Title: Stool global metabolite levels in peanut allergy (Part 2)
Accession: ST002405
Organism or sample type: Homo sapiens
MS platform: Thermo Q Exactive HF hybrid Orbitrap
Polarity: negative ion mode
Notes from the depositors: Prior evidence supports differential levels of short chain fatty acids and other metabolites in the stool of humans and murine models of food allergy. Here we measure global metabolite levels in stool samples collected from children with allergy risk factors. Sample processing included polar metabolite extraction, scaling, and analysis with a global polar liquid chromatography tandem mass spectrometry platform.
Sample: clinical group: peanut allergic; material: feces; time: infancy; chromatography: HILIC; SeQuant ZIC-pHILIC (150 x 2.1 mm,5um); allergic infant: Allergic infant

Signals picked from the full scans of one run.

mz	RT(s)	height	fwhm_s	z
144.9748	729	2.4e5	35	-
108.0415	729	9.0e4	15	-
466.1680	729	7.7e4	16	-
243.0178	729	7.5e4	16	-
135.0292	729	7.4e4	19	-
353.0726	729	7.4e4	13	-
228.0512	729	6.2e4	15	-
263.0771	729	6.2e4	19	-
104.0151	729	6.1e4	9	-
117.0405	731	1.2e5	6	-
379.1355	732	1.9e5	18	1
341.1578	732	6.6e4	7	-
473.1513	733	2.3e5	26	-
234.0252	733	1.9e5	16	-
365.1199	733	1.9e5	27	-
250.0930	733	1.2e5	14	-
283.1047	733	1.1e5	31	-
211.0245	733	1.1e5	13	-
198.0269	733	8.6e4	16	-
252.0550	733	6.1e4	23	-
96.9764	733	5.8e4	21	-
165.0551	734	1.5e5	19	-
232.0458	734	1.1e5	25	-
234.0621	734	1.1e5	13	-
360.1413	734	6.6e4	21	-
101.0599	734	6.5e4	21	-
171.1385	734	6.1e4	8	-
90.0268	734	6.1e4	10	-
229.0461	736	3.8e5	15	1
487.1669	736	3.0e5	33	1
248.0967	736	1.5e5	18	-
339.0930	736	1.4e5	33	-
515.1252	736	1.2e5	40	-
255.2329	736	7.6e4	25	-
257.1254	737	1.8e5	15	-
260.0233	737	1.8e5	21	-
261.0612	737	1.6e5	16	-
159.0657	737	1.5e5	67	-
121.0281	737	1.4e5	12	-
387.1154	737	8.6e4	16	-
101.0234	739	3.0e5	23	-
121.0264	739	1.4e5	10	-
116.9715	739	1.4e5	11	-
320.1098	739	1.2e5	15	-
162.0403	739	8.1e4	9	-
114.0190	739	6.8e4	9	-
193.0138	739	6.5e4	12	-
164.5428	739	6.4e4	9	-
139.0005	740	3.2e5	12	-
330.0942	740	2.0e5	16	-
295.0671	740	1.9e5	15	-
334.1253	740	1.6e5	20	-
113.0235	740	1.5e5	6	-
96.9688	740	1.3e5	6	-
114.0186	740	1.2e5	19	-
85.0283	740	1.1e5	21	-
292.1035	740	1.1e5	14	-
136.4968	740	9.4e4	18	-
196.0695	740	8.4e4	6	-
116.7425	740	7.6e4	14	-
73.0396	740	6.6e4	12	-
103.0390	742	1.7e5	15	-
190.0174	742	1.5e5	23	-
117.9979	742	1.2e5	8	-
172.9762	742	9.9e4	8	-
115.0756	742	8.4e4	55	-
86.3660	742	6.2e4	11	-
286.0681	743	2.8e5	15	-
246.1457	743	2.0e5	16	-
303.0525	743	1.6e5	8	-
112.0394	743	1.6e5	15	-
142.5295	743	1.5e5	11	-
169.0110	743	9.1e4	5	-
112.9869	743	8.8e4	9	-
489.1468	743	7.6e4	15	-
371.1572	744	3.8e5	14	1
883.2565	744	3.7e5	21	1
116.7188	744	2.4e5	9	-
117.3190	744	2.4e5	9	-
242.1508	744	1.2e5	72	-
164.0710	744	1.2e5	20	-
313.0927	744	1.1e5	15	-
441.1244	744	1.0e5	14	2
402.1514	744	9.6e4	8	-
147.4527	744	7.9e4	9	-
146.6073	744	7.7e4	9	-
134.0465	746	2.8e5	13	-
409.1462	746	2.3e5	13	-
357.1039	746	1.7e5	28	-
131.0342	746	1.7e5	26	-
264.0726	746	1.4e5	38	-
113.0236	746	1.4e5	8	-
103.0392	746	1.3e5	12	-
605.1934	746	9.8e4	29	-
245.1141	746	9.8e4	9	-
191.0664	746	9.4e4	9	-
341.0724	746	8.9e4	6	-
331.1259	746	6.9e4	16	-
204.0510	746	6.7e4	14	-
244.0656	746	6.5e4	15	-
